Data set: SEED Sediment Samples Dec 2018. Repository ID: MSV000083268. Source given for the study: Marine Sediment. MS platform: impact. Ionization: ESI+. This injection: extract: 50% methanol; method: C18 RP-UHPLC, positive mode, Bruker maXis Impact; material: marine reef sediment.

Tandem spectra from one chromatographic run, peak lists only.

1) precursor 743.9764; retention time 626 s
64.978 3
90.974 8
158.960 15
200.948 100
201.953 3
216.920 21
218.916 11
226.946 34
242.933 3
268.933 3
336.919 45
342.861 3
352.888 4
354.889 3
362.926 3
404.905 10
412.842 3
472.890 11
530.853 2
603.365 15
603.862 8
604.357 3
712.455 3
712.963 3
742.460 4
743.974 47

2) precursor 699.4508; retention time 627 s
90.976 7
158.960 28
200.948 12
216.915 2
226.946 100
228.953 2
294.936 5
326.895 3
336.920 3
362.918 18
394.874 2
430.902 6
559.332 16
559.833 13
560.335 9
699.451 90

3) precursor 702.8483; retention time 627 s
90.975 7
158.960 22
200.946 8
216.921 2
226.946 100
227.948 5
228.951 3
294.933 8
362.918 14
430.906 5
559.335 12
559.837 9
699.449 36
699.953 53
700.453 26
700.956 10

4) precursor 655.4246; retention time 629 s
80.946 3
90.975 7
158.962 17
184.888 5
190.920 4
200.948 16
216.917 22
217.923 3
218.913 4
226.946 48
252.874 6
326.886 4
515.305 25
515.809 11
516.304 8
653.413 3
655.424 100

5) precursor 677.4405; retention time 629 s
64.974 2
90.976 3
158.960 6
200.904 2
200.947 100
201.950 3
206.890 3
216.918 21
218.914 5
226.945 20
268.932 2
336.920 21
352.891 2
404.905 7
537.317 4
537.848 2
675.510 2
677.440 21

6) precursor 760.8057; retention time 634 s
80.947 2
90.976 8
158.959 15
200.947 5
216.919 34
218.915 14
226.947 100
284.905 4
294.930 3
352.891 13
354.887 9
362.918 11
404.905 3
420.874 14
422.870 2
430.910 2
488.869 2

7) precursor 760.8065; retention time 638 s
90.975 14
158.960 23
200.947 7
216.917 38
217.922 3
218.915 17
226.946 100
227.951 6
228.953 3
284.904 5
294.932 5
336.925 4
352.888 23
353.900 2
354.888 6
362.918 13
420.875 15
422.877 5
430.909 5
479.328 5
488.863 2
660.400 2
757.507 3

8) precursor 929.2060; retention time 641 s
90.977 7
148.935 4
158.961 21
174.949 4
200.948 17
216.918 23
218.914 5
226.947 100
294.932 3
326.890 5
336.922 10
352.891 11
354.890 11
355.078 3
362.919 10
384.840 5
388.839 3
394.875 5
404.910 5
412.843 3
420.877 24
422.874 6
430.906 11
454.834 5
462.867 5
472.897 4
488.858 5
522.822 4
556.842 4
656.797 4
891.569 3
929.206 51

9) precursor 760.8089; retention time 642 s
90.974 5
158.961 22
200.949 11
216.918 48
218.917 11
226.947 100
228.951 4
284.907 4
294.936 8
336.919 4
352.889 22
354.889 6
362.919 10
394.873 2
420.875 17
422.872 3
430.903 7
488.863 4
757.517 2
758.529 2

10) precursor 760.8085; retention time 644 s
80.949 3
90.973 6
158.961 21
200.947 8
216.919 38
218.916 17
226.947 100
227.950 3
228.957 2
284.905 5
286.897 2
294.932 6
336.919 3
352.891 21
354.890 9
362.919 11
420.820 2
420.874 14
422.871 7
430.903 8
488.866 3
757.505 4
757.995 4
758.502 3

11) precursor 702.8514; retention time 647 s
90.976 6
158.962 24
200.948 4
216.916 2
226.947 100
227.950 6
228.953 2
294.932 5
362.921 12
430.905 5
700.463 11
700.962 7

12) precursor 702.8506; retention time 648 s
90.974 8
158.961 23
200.950 3
216.920 4
226.947 100
227.950 6
294.935 5
362.920 16
430.904 6
700.469 4
700.960 3
